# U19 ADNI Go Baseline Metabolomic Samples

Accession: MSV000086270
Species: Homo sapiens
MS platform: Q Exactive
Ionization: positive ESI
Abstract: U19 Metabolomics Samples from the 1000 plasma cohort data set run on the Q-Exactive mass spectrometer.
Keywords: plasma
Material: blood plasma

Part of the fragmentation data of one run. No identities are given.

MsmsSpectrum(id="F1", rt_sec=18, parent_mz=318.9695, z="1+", Mz=np.array([62.9825, 80.9483, 82.9454, 135.0026, 138.9063, 140.9033, 191.0400, 194.0218, 200.9741, 203.0522, 204.0558]), RelativeIntensity=np.array([1, 76, 19, 24, 13, 6, 5, 2, 1, 100, 4]))

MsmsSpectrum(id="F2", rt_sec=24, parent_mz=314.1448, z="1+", Mz=np.array([74.9950, 80.9483, 82.9454, 105.0334, 118.1521, 137.0456, 138.0493, 146.0248, 149.0185, 149.0596, 168.8031, 189.8342, 193.8620, 245.2199]), RelativeIntensity=np.array([3, 28, 5, 3, 3, 100, 8, 3, 3, 16, 2, 3, 3, 3]))

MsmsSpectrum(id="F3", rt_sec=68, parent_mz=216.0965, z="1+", Mz=np.array([80.9483, 83.0479, 90.1065, 90.9769, 94.0426, 176.9715, 183.0160, 201.8706, 216.0967]), RelativeIntensity=np.array([32, 2, 3, 7, 2, 4, 2, 2, 100]))

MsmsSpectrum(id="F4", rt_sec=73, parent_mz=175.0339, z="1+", Mz=np.array([55.9351, 88.9688, 90.9480, 97.0079, 106.9922, 125.0025, 125.9610, 126.9556, 128.9507, 135.9452, 146.9611, 148.0186, 158.0025, 175.0340]), RelativeIntensity=np.array([17, 18, 11, 20, 72, 100, 12, 11, 81, 32, 29, 12, 47, 47]))

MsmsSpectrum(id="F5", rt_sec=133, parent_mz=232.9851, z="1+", Mz=np.array([54.9568, 77.0548, 78.0871, 78.9775, 122.8585, 125.9359, 153.0284, 154.0320, 164.9200, 232.9850]), RelativeIntensity=np.array([3, 4, 4, 4, 4, 12, 100, 8, 4, 82]))

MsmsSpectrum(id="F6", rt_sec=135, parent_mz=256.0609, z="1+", Mz=np.array([63.9554, 85.0291, 88.8973, 89.0601, 89.0633, 112.8941, 123.1168, 131.0467, 133.0816, 140.0680, 184.0521, 240.1142]), RelativeIntensity=np.array([4, 7, 5, 5, 5, 5, 7, 32, 6, 27, 100, 9]))

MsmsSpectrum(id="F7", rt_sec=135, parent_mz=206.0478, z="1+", Mz=np.array([70.0463, 74.0105, 79.9081, 80.9486, 84.9601, 95.0962, 102.9705, 120.9809, 125.9863, 129.1702, 143.9965, 184.9694]), RelativeIntensity=np.array([7, 6, 6, 11, 100, 6, 15, 9, 41, 9, 63, 13]))

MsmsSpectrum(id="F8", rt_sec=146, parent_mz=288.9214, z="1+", Mz=np.array([64.9030, 76.1075, 79.0966, 88.0951, 88.1221, 90.9770, 91.0963, 98.0949, 164.9205, 207.9162, 220.9338, 243.9700]), RelativeIntensity=np.array([5, 4, 5, 5, 5, 100, 5, 5, 21, 5, 29, 5]))

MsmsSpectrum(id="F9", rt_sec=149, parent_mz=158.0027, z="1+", Mz=np.array([55.9351, 72.0813, 72.9377, 78.9976, 90.9481, 90.9770, 97.0079, 106.9921, 113.9638, 125.0025, 128.9507, 131.9742, 135.9452, 146.9610]), RelativeIntensity=np.array([40, 15, 23, 16, 16, 28, 48, 88, 77, 100, 61, 32, 30, 20]))

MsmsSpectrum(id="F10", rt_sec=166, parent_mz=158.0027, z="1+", Mz=np.array([55.9351, 72.0813, 78.9975, 88.9688, 90.9771, 97.0079, 98.0967, 106.9921, 113.9638, 125.0025, 128.9507, 131.9741, 135.9452, 146.9612]), RelativeIntensity=np.array([32, 20, 16, 13, 35, 46, 14, 88, 50, 100, 56, 21, 31, 19]))

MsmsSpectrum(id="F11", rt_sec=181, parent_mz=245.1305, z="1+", Mz=np.array([57.0706, 80.9484, 90.9771, 109.0649, 124.0869, 153.0278, 165.0906, 169.0603, 169.0856, 170.0542, 171.0575, 188.0648, 189.0681, 245.1306]), RelativeIntensity=np.array([6, 2, 2, 2, 41, 2, 3, 2, 2, 100, 25, 40, 5, 7]))

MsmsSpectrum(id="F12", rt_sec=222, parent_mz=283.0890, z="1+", Mz=np.array([57.9275, 64.8819, 71.9511, 80.9483, 83.0860, 90.9772, 139.8691, 153.1770, 195.8217, 262.8974, 283.0889]), RelativeIntensity=np.array([5, 5, 6, 100, 6, 27, 6, 6, 7, 7, 29]))
